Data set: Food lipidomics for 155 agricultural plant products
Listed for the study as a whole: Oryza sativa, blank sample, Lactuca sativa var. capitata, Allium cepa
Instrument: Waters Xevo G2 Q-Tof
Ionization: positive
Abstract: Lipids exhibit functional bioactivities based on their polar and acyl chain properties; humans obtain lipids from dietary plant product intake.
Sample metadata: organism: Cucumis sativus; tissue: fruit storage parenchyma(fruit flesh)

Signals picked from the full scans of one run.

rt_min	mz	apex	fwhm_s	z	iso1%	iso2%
8.21	704.622	3.3e2	4	-	-	-
8.22	917.795	7.2e2	6	-	-	-
8.22	409.384	6.9e2	2	-	-	-
8.22	860.772	6.4e2	6	-	-	-
8.22	774.533	3.7e2	6	-	-	-
8.23	886.782	1.1e3	5	-	-	-
8.23	852.707	8.2e2	5	-	-	-
8.23	1002.828	6.2e2	5	-	-	-
8.23	929.802	5.8e2	5	-	-	-
8.23	867.674	4.9e2	3	-	-	-
8.23	860.754	4.6e2	5	-	-	-
8.23	990.864	4.1e2	5	-	-	-
8.23	170.151	3.9e2	4	-	-	-
8.23	917.837	3.4e2	6	-	-	-
8.24	876.786	8.0e2	8	-	-	-
8.24	684.629	5.8e2	4	-	-	-
8.24	851.672	5.6e2	4	-	-	-
8.24	1002.862	3.7e2	6	-	-	-
8.26	147.932	1.1e3	31	-	-	-
8.26	942.822	1.0e3	6	1	78	-
8.26	690.512	9.3e2	8	1	55	-
8.26	711.473	6.9e2	3	-	-	-
8.26	893.704	5.5e2	5	1	76	-
8.26	784.589	5.4e2	5	-	-	-
8.27	942.806	1.0e3	6	1	76	-
8.27	835.742	8.1e2	8	-	-	-
8.27	1002.884	4.1e2	7	-	-	-
8.27	169.087	3.5e2	5	-	-	-
8.28	989.863	1.2e3	6	-	-	-
8.28	1003.877	4.4e2	8	-	-	-
8.29	910.773	3.9e2	4	-	-	-
8.29	863.768	3.2e2	6	-	-	-
8.30	822.747	8.1e2	5	-	-	-
8.30	941.827	3.5e2	4	-	-	-
8.30	199.173	3.5e2	5	-	-	-
8.31	129.105	4.9e2	5	-	-	-
8.31	301.214	3.4e2	5	-	-	-
8.31	195.117	4.4e2	3	-	-	-
8.31	689.499	4.4e2	10	-	-	-
8.31	125.105	3.9e2	4	-	-	-
8.32	876.797	8.3e2	3	-	-	-
8.32	837.763	6.1e2	3	-	-	-
8.32	871.552	4.2e2	4	-	-	-
8.32	151.124	7.1e2	11	-	-	-
8.32	714.503	6.3e2	7	-	-	-
8.32	139.124	5.5e2	6	-	-	-
8.33	823.759	1.1e3	3	-	-	-
8.33	863.786	4.7e2	2	-	-	-
8.33	129.099	4.5e2	2	-	-	-
8.33	716.523	4.2e2	8	-	-	-
8.33	780.558	3.7e2	1	-	-	-
8.33	865.812	3.4e2	2	-	-	-
8.33	874.749	7.1e2	2	-	-	-
8.33	691.502	7.1e2	2	-	-	-
8.33	758.576	5.5e2	5	1	58	-
8.33	692.522	3.3e2	1	-	-	-
8.34	149.931	1.1e3	13	-	-	-
8.34	704.634	5.7e2	4	-	-	-
8.34	392.289	5.0e2	4	-	-	-
8.34	695.467	3.7e2	2	-	-	-
8.34	912.808	3.6e2	3	-	-	-
8.34	782.728	3.5e2	4	-	-	-
8.34	237.183	3.3e2	3	-	-	-
8.34	689.482	3.3e2	4	-	-	-
8.34	838.775	1.1e3	4	1	56	-
8.34	427.373	5.5e2	6	-	-	-
8.34	710.485	4.4e2	1	-	-	-
8.34	851.764	3.8e2	3	-	-	-
8.34	846.769	5.6e2	2	-	-	-
8.34	788.711	3.3e2	1	-	-	-
8.35	713.650	8.9e2	3	-	-	-
8.35	714.659	6.8e2	6	-	-	-
8.35	171.147	5.7e2	3	-	-	-
8.35	851.799	3.7e2	1	-	-	-
8.35	866.787	3.6e2	3	-	-	-
8.35	111.090	3.6e2	6	-	-	-
8.35	872.565	3.6e2	2	-	-	-
8.35	913.819	9.7e2	4	-	-	-
8.35	872.582	9.1e2	2	-	-	-
8.35	147.929	8.9e2	3	-	-	-
8.35	824.758	6.6e2	6	-	-	-
8.35	779.472	4.1e2	2	-	-	-
8.35	713.493	3.6e2	6	-	-	-
8.35	705.654	3.6e2	4	-	-	-
8.35	709.530	3.2e2	1	-	-	-
8.36	941.839	1.2e3	1	-	-	-
8.36	731.655	6.1e2	3	-	-	-
8.36	839.791	5.1e2	3	-	-	-
8.36	301.213	4.3e2	3	-	-	-
8.36	777.466	3.4e2	3	-	-	-
8.36	778.472	3.4e2	5	-	-	-
8.36	394.355	4.5e2	7	-	-	-
8.36	928.824	4.1e2	3	-	-	-
8.36	409.388	3.7e2	3	-	-	-
8.36	391.335	3.6e2	6	-	-	-
8.36	691.523	3.6e2	1	-	-	-
8.37	926.821	9.6e2	3	-	-	-
8.37	714.674	8.0e2	4	-	-	-
8.37	904.758	5.9e2	5	-	-	-
8.38	901.793	8.3e2	4	1	34	-
8.38	1014.882	6.4e2	6	-	-	-
8.38	712.499	6.1e2	5	-	-	-
8.38	1015.860	5.7e2	4	-	-	-
8.38	693.553	5.0e2	5	1	49	-
8.38	919.722	4.6e2	5	-	-	-
8.38	850.786	4.3e2	5	-	-	-
8.38	730.607	3.6e2	5	-	-	-
8.38	1360.197	3.6e2	3	-	-	-
8.39	903.730	1.2e3	5	-	-	-
8.39	730.655	9.7e2	5	-	-	-
8.39	927.823	9.1e2	6	-	-	-
8.39	695.471	5.2e2	5	-	-	-
8.39	705.624	4.7e2	3	-	-	-
8.39	968.814	3.4e2	6	-	-	-
8.40	716.624	8.0e2	5	-	-	-
8.40	731.640	6.6e2	6	-	-	-
8.40	672.558	5.5e2	6	-	-	-
8.40	969.832	5.0e2	6	-	-	-
8.40	756.545	4.2e2	5	-	-	-
8.40	167.038	3.6e2	3	-	-	-
8.41	171.151	6.4e2	9	-	-	-
8.42	1203.341	8.1e2	4	1	87	-
8.42	301.217	5.4e2	2	-	-	-
8.42	779.481	4.4e2	4	-	-	-
8.42	129.104	4.0e2	8	-	-	-
8.43	128.107	9.4e2	6	-	-	-
8.43	392.291	6.7e2	3	-	-	-
8.43	871.583	9.8e2	2	-	-	-
8.43	925.793	8.0e2	3	-	-	-
8.43	730.645	7.7e2	6	-	-	-
8.43	338.345	5.1e2	3	-	-	-
8.43	888.805	3.6e2	4	-	-	-
8.43	409.377	3.4e2	5	-	-	-
8.43	172.168	3.4e2	3	-	-	-
8.44	149.933	1.1e3	19	-	-	-
8.44	128.110	1.0e3	8	-	-	-
8.44	860.766	9.2e2	4	-	-	-
8.44	762.716	6.7e2	5	-	-	-
8.44	279.160	4.8e2	17	-	-	-
8.44	183.153	6.7e2	7	-	-	-
8.44	864.814	5.6e2	4	-	-	-
8.44	695.457	5.0e2	3	-	-	-
8.44	450.357	3.7e2	6	-	-	-
8.45	824.770	1.2e3	1	-	-	-
8.45	924.772	1.2e3	3	-	-	-
8.45	1202.349	5.9e2	4	-	-	-
8.45	852.779	4.8e2	2	-	-	-
8.45	1206.353	3.4e2	2	-	-	-
8.45	762.706	7.8e2	2	-	-	-
8.45	392.282	5.9e2	3	-	-	-
8.45	1202.331	5.8e2	3	-	-	-
8.45	1205.321	5.4e2	2	-	-	-
8.45	763.720	3.6e2	2	-	-	-
8.46	926.826	4.8e2	2	-	-	-
8.46	156.142	4.6e2	1	-	-	-
8.46	919.811	3.6e2	1	-	-	-
8.46	938.819	3.2e2	12	-	-	-
8.46	861.771	8.0e2	6	1	59	-
8.46	860.779	7.6e2	2	-	-	-
8.46	155.119	7.2e2	4	-	-	-
8.46	838.783	6.1e2	6	-	-	-
8.46	887.777	4.8e2	2	-	-	-
8.46	732.664	3.5e2	1	-	-	-
8.46	206.154	3.4e2	5	-	-	-
8.46	199.173	3.3e2	6	-	-	-
8.47	690.500	1.0e3	1	1	32	-
8.47	190.958	9.7e2	31	-	-	-
8.47	890.825	6.7e2	2	-	-	-
8.47	158.154	3.7e2	2	-	-	-
8.47	852.793	6.4e2	4	-	-	-
8.47	301.211	6.3e2	2	-	-	-
8.47	730.635	6.0e2	1	-	-	-
8.47	690.523	4.5e2	6	-	-	-
8.47	864.798	9.4e2	4	-	-	-
8.47	877.808	9.1e2	1	1	40	-
8.47	151.126	6.2e2	2	-	-	-
8.47	901.808	3.6e2	2	-	-	-
8.47	874.788	3.5e2	4	-	-	-
8.48	863.777	8.9e2	7	-	-	-
8.48	688.475	6.3e2	2	-	-	-
8.48	171.147	5.7e2	3	-	-	-
8.48	536.427	4.1e2	2	-	-	-
8.48	825.771	3.8e2	5	-	-	-
8.48	450.352	3.2e2	7	-	-	-
8.48	170.133	1.3e3	8	-	-	-
8.48	188.958	1.2e3	14	-	-	-
8.48	151.123	7.8e2	3	-	-	-
8.48	142.123	7.2e2	2	-	-	-
8.48	862.798	6.5e2	1	-	-	-
8.48	714.516	6.3e2	3	-	-	-
8.48	796.726	3.2e2	4	-	-	-
8.49	853.728	1.2e3	5	1	68	-
8.49	139.126	7.3e2	2	-	-	-
8.49	167.038	3.4e2	2	-	-	-
8.50	864.781	7.9e2	11	-	-	-
8.50	690.487	6.2e2	3	-	-	-
8.50	965.834	5.5e2	5	-	-	-
8.50	922.808	3.8e2	3	-	-	-
8.51	964.848	1.1e3	4	-	-	-
8.51	918.810	1.0e3	4	-	-	-
8.51	137.109	4.8e2	12	-	-	-
8.51	812.762	4.6e2	5	-	-	-
8.51	863.813	4.1e2	5	-	-	-
8.51	866.796	3.6e2	3	-	-	-
8.52	758.566	6.1e2	7	-	-	-
8.52	1142.377	5.8e2	4	-	-	-
8.52	1269.020	5.8e2	6	1	103	-
8.52	129.106	5.1e2	8	-	-	-
8.52	852.762	3.9e2	6	-	-	-
8.53	966.855	5.2e2	6	-	-	-
8.53	904.809	5.1e2	6	-	-	-
8.53	1268.999	4.9e2	6	-	-	-
8.53	919.826	4.1e2	6	-	-	-
8.54	797.740	3.5e2	5	-	-	-
8.56	966.837	6.2e2	6	-	-	-
8.56	301.219	5.0e2	6	-	-	-
8.56	863.781	4.3e2	4	-	-	-
8.56	695.448	4.1e2	3	-	-	-
8.56	167.034	4.0e2	9	-	-	-
8.56	952.835	3.8e2	5	-	-	-
8.57	731.640	1.2e3	7	-	-	-
8.57	688.484	9.9e2	6	-	-	-
8.57	427.374	6.1e2	9	-	-	-
8.57	1366.202	4.0e2	5	-	-	-
8.58	695.464	6.6e2	4	-	-	-
8.58	711.542	6.0e2	3	-	-	-
8.58	714.491	5.7e2	8	-	-	-
8.58	878.811	4.8e2	3	-	-	-
8.58	872.562	4.0e2	3	-	-	-
8.59	695.572	1.3e3	8	-	-	-
8.59	719.646	8.9e2	6	-	-	-
8.59	1368.142	7.8e2	3	1	82	37
8.59	779.469	5.1e2	2	-	-	-
8.59	207.162	4.2e2	9	-	-	-
8.59	1346.170	3.9e2	5	-	-	-
8.59	711.561	3.9e2	5	-	-	-
8.59	170.153	3.5e2	8	-	-	-
8.60	837.770	1.2e3	9	1	45	-
8.60	781.497	5.9e2	6	-	-	-
8.60	676.604	5.4e2	6	-	-	-
8.60	823.757	3.2e2	6	-	-	-
8.61	871.572	8.7e2	10	-	-	-
8.61	167.037	8.2e2	2	-	-	-
8.61	779.502	7.1e2	9	-	-	-
8.61	1368.169	6.3e2	5	1	102	72
8.61	151.126	6.2e2	10	-	-	-
8.61	686.634	6.2e2	4	-	-	-
8.61	535.452	4.5e2	6	-	-	-
8.61	890.789	3.7e2	4	-	-	-
8.61	710.466	3.4e2	8	-	-	-
8.62	393.355	1.1e3	3	1	37	-
8.62	712.493	7.0e2	7	-	-	-
8.62	731.663	5.4e2	5	-	-	-
8.62	392.287	4.7e2	4	-	-	-
8.62	760.666	3.7e2	6	-	-	-
8.63	279.233	1.3e3	6	-	-	-
8.63	796.719	9.4e2	5	-	-	-
8.63	862.779	5.5e2	7	-	-	-
8.63	142.123	5.4e2	9	-	-	-
8.63	878.798	4.9e2	6	-	-	-
8.63	691.503	4.8e2	12	-	-	-
8.63	756.545	4.6e2	9	-	-	-
8.63	687.652	3.4e2	3	-	-	-
8.63	993.795	3.2e2	5	-	-	-
8.65	710.685	4.7e2	5	-	-	-
8.66	427.381	6.2e2	7	-	-	-
8.66	190.955	4.9e2	4	-	-	-
8.66	880.755	4.0e2	4	-	-	-
8.67	170.131	1.3e3	29	-	-	-
8.67	155.117	7.8e2	10	-	-	-
8.67	114.093	5.8e2	9	-	-	-
8.67	301.215	5.6e2	9	-	-	-
8.67	877.794	5.4e2	3	-	-	-
8.67	171.156	5.3e2	5	-	-	-
8.67	716.523	3.5e2	17	-	-	-
8.68	688.496	7.3e2	7	-	-	-
8.68	167.033	3.8e2	4	-	-	-
8.69	128.109	1.1e3	15	-	-	-
8.69	917.822	1.1e3	5	-	-	-
8.69	941.831	9.7e2	7	-	-	-
8.69	903.801	7.3e2	4	-	-	-
8.69	838.780	6.3e2	8	-	-	-
8.69	171.147	5.4e2	4	-	-	-
8.69	711.693	3.4e2	3	-	-	-
8.69	822.739	3.3e2	4	-	-	-
8.69	750.714	3.3e2	5	-	-	-
8.69	183.151	7.9e2	17	-	-	-
8.69	903.828	6.3e2	4	-	-	-
8.69	137.106	4.0e2	8	-	-	-
8.69	879.749	3.8e2	7	-	-	-
8.70	746.685	1.2e3	5	-	-	-
8.70	745.656	6.8e2	4	-	-	-
8.70	688.614	6.5e2	5	-	-	-
8.70	1378.233	5.5e2	2	1	55	-
8.70	709.588	5.2e2	7	-	-	-
8.70	203.179	4.0e2	6	-	-	-
8.70	756.569	3.6e2	2	-	-	-
8.70	864.782	3.4e2	4	-	-	-
8.71	866.811	4.6e2	4	-	-	-
8.71	717.436	3.8e2	6	-	-	-
8.71	158.156	3.3e2	10	-	-	-
8.72	943.844	6.5e2	9	-	-	-
8.72	758.553	5.6e2	5	-	-	-
8.72	734.665	5.4e2	4	-	-	-
8.72	822.758	3.5e2	4	-	-	-
8.72	928.833	3.3e2	5	-	-	-
8.72	338.344	3.3e2	5	-	-	-
8.73	863.784	9.1e2	5	-	-	-
8.73	695.464	4.9e2	7	-	-	-
8.73	731.654	4.9e2	3	-	-	-
8.73	876.797	4.2e2	4	-	-	-
8.73	926.818	3.8e2	3	-	-	-
8.73	171.151	3.6e2	5	-	-	-
8.74	687.610	1.2e3	8	1	56	-
8.74	862.792	1.0e3	8	-	-	-
8.74	393.357	1.0e3	7	-	-	-
8.74	1377.228	7.6e2	5	-	-	-
8.74	427.383	4.6e2	4	-	-	-
8.75	725.553	4.2e2	3	-	-	-
8.75	864.812	4.2e2	5	-	-	-
8.76	151.126	5.9e2	17	-	-	-
8.76	713.491	3.4e2	10	-	-	-
8.76	449.337	3.3e2	7	-	-	-
8.77	149.024	1.0e3	11	-	-	-
8.77	865.790	6.0e2	9	-	-	-
8.77	661.588	5.2e2	4	1	52	-
8.77	714.484	4.9e2	5	-	-	-
8.77	872.578	4.4e2	10	-	-	-
8.77	904.834	3.7e2	10	-	-	-
8.77	165.138	3.6e2	4	-	-	-
8.77	394.365	3.3e2	5	-	-	-
8.78	826.768	7.5e2	4	-	-	-
8.78	383.366	4.2e2	5	-	-	-
8.78	391.332	4.1e2	4	-	-	-
8.78	715.514	3.3e2	3	-	-	-
8.79	731.640	1.2e3	3	-	-	-
8.79	781.486	7.6e2	4	-	-	-
8.79	535.441	5.0e2	5	-	-	-
8.79	255.200	4.8e2	3	-	-	-
8.79	734.674	4.1e2	5	-	-	-
8.79	137.111	3.5e2	7	-	-	-
8.80	866.805	9.3e2	4	1	47	-
8.80	255.213	8.8e2	4	-	-	-
8.80	679.622	7.5e2	9	-	-	-
8.80	838.779	5.9e2	6	-	-	-
8.80	675.570	5.1e2	6	-	-	-
8.80	863.804	4.4e2	2	-	-	-
8.80	1366.212	4.0e2	6	-	-	-
8.80	1370.163	3.8e2	4	-	-	-
8.81	871.588	6.2e2	4	-	-	-
8.82	279.236	9.7e2	4	-	-	-
8.82	851.800	8.0e2	4	-	-	-
8.82	713.502	5.1e2	3	-	-	-
8.82	111.093	4.7e2	35	-	-	-
8.83	696.572	7.1e2	6	-	-	-
8.83	207.158	6.7e2	2	-	-	-
8.83	427.379	4.7e2	12	-	-	-
8.83	535.464	4.2e2	4	-	-	-
8.83	927.828	1.1e3	3	1	53	-
8.83	968.850	5.5e2	6	-	-	-
8.83	199.167	4.5e2	6	-	-	-
8.83	780.556	3.9e2	9	-	-	-
8.84	190.959	8.1e2	16	-	-	-
8.84	867.782	3.3e2	8	-	-	-
8.85	712.493	8.4e2	7	-	-	-
8.85	125.105	5.0e2	2	-	-	-
8.85	826.780	4.2e2	3	-	-	-
8.85	693.447	4.0e2	4	-	-	-
8.87	967.811	6.6e2	1	-	-	-
8.87	871.572	5.2e2	3	-	-	-
8.87	688.614	5.0e2	4	-	-	-
8.87	838.742	4.3e2	4	-	-	-
8.87	892.819	8.4e2	4	-	-	-
8.87	852.803	8.0e2	2	-	-	-
8.87	688.604	4.8e2	4	-	-	-
8.87	338.340	4.0e2	9	-	-	-
8.88	824.778	1.0e3	7	-	-	-
8.88	188.960	8.1e2	6	-	-	-
8.88	891.835	5.7e2	6	-	-	-
8.88	301.213	4.3e2	3	-	-	-
8.88	1379.219	4.0e2	4	-	-	-
8.89	688.486	1.1e3	22	-	-	-
8.89	747.680	8.2e2	8	-	-	-
8.89	171.149	7.4e2	10	-	-	-
8.89	1379.251	5.3e2	4	-	-	-
8.89	1217.409	3.7e2	5	-	-	-
8.89	1297.060	3.2e2	8	1	64	-
8.91	714.512	8.1e2	18	-	-	-
8.91	695.460	5.5e2	14	-	-	-
8.91	219.212	5.4e2	7	-	-	-
8.91	700.650	5.3e2	5	-	-	-
8.91	167.036	4.7e2	6	-	-	-
8.91	1398.200	4.2e2	8	-	-	-
8.91	139.127	4.0e2	10	-	-	-
8.91	193.196	3.8e2	6	-	-	-
8.91	693.439	3.5e2	9	-	-	-
8.94	279.231	9.5e2	8	1	27	-
8.94	697.591	8.3e2	7	-	-	-
8.94	698.595	7.9e2	8	-	-	-
8.94	203.181	6.5e2	8	-	-	-
